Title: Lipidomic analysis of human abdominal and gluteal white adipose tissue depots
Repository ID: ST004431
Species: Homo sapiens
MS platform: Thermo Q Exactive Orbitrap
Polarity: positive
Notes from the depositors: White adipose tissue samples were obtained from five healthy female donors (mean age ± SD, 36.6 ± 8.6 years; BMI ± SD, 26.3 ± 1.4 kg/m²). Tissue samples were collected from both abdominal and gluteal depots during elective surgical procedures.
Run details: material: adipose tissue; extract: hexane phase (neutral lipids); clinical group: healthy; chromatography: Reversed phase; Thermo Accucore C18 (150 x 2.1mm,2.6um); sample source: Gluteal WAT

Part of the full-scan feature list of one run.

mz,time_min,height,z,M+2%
340.2932,12.22,8.0e4,-,-
257.0999,12.22,7.3e4,-,-
406.2806,12.27,6.2e5,-,-
564.4995,12.27,2.9e5,-,-
569.4552,12.27,1.9e5,-,-
684.5795,12.27,1.6e5,-,-
314.2774,12.27,1.1e5,-,-
505.3531,12.27,7.8e4,-,-
372.0665,12.27,7.4e4,-,-
461.3641,12.27,6.8e4,-,-
270.2795,12.27,6.7e4,-,-
374.0635,12.27,6.3e4,-,-
378.9008,12.27,6.3e4,-,-
631.4703,12.31,1.1e6,1,-
600.5209,12.31,6.9e5,1,20
626.5366,12.31,6.9e5,1,-
575.5044,12.31,4.1e5,1,-
337.2739,12.31,4.0e5,-,-
659.5057,12.31,3.9e5,-,-
631.4924,12.31,3.2e5,1,-
683.4841,12.31,2.7e5,-,-
358.2013,12.31,2.6e5,1,-
574.5414,12.31,1.9e5,-,-
621.4502,12.31,1.3e5,-,-
647.4652,12.31,1.0e5,-,-
263.2373,12.31,9.2e4,-,-
776.6411,12.31,6.6e4,-,-
261.0929,12.31,5.9e4,-,-
605.4766,12.35,4.4e5,1,-
268.1993,12.35,6.7e4,-,-
934.8088,12.40,2.7e5,1,-
939.7631,12.40,2.5e5,-,-
671.4867,12.40,2.2e5,-,-
666.5319,12.40,1.8e5,-,-
324.2173,12.40,1.2e5,-,-
532.8827,12.40,6.7e4,-,-
550.5569,12.44,2.5e5,-,-
603.4976,12.44,9.0e4,-,-
644.4949,12.44,8.0e4,-,-
834.7186,12.44,6.0e4,-,-
662.5734,12.49,2.4e5,-,-
658.5109,12.49,2.3e5,-,-
545.5093,12.49,2.1e5,-,-
908.7920,12.49,1.6e5,-,-
667.5306,12.49,1.3e5,-,-
577.4826,12.49,1.2e5,-,-
395.2886,12.49,7.8e4,-,-
527.9062,12.49,7.7e4,-,-
479.2625,12.49,7.5e4,-,-
722.5938,12.49,7.2e4,-,-
685.5828,12.53,5.8e4,-,-
455.3141,12.58,7.8e4,-,-
391.1077,12.58,7.3e4,-,-
817.5729,12.58,6.9e4,-,-
375.8446,12.58,6.0e4,-,-
372.0666,12.58,5.8e4,-,-
614.8198,12.62,6.4e4,-,-
514.8774,12.62,6.2e4,-,-
401.2183,12.62,5.4e4,-,-
597.4866,12.67,4.2e5,-,-
529.4628,12.67,3.9e5,-,-
624.5574,12.67,2.5e5,1,-
629.5132,12.67,1.8e5,-,-
317.1153,12.67,8.9e4,-,-
764.6410,12.71,5.9e5,-,-
922.2922,12.71,4.5e5,1,74
769.5966,12.71,4.4e5,1,-
785.5699,12.71,9.7e4,-,-
738.6253,12.75,5.8e5,1,-
652.5522,12.75,5.2e5,1,-
678.5680,12.75,3.5e5,1,23
603.4974,12.75,3.4e5,-,-
743.5808,12.75,3.3e5,1,-
598.5417,12.75,2.7e5,-,-
657.5085,12.75,2.6e5,-,-
683.5234,12.75,2.3e5,1,-
568.4284,12.75,1.9e5,-,-
609.5943,12.75,1.3e5,-,-
566.5521,12.75,1.0e5,-,-
334.8760,12.75,6.4e4,-,-
460.3642,12.75,6.2e4,-,-
649.5178,12.80,2.1e5,-,-
717.5650,12.80,1.4e5,-,-
759.5533,12.80,7.2e4,-,-
337.2352,12.80,6.9e4,-,-
795.6123,12.84,3.6e5,1,-
644.5626,12.84,2.8e5,1,-
712.6086,12.84,2.3e5,1,-
257.1362,12.84,6.6e4,-,-
790.6566,12.89,5.1e5,1,-
577.4816,12.89,1.5e5,-,-
725.6124,12.89,1.1e5,-,-
765.6445,12.93,3.3e5,-,-
714.5889,12.93,3.0e5,-,-
704.5828,12.93,2.7e5,1,-
614.5360,12.93,2.5e5,-,-
619.4920,12.93,1.2e5,-,-
709.5434,12.93,1.0e5,-,-
284.9105,12.93,7.9e4,-,-
454.8662,12.93,7.5e4,-,-
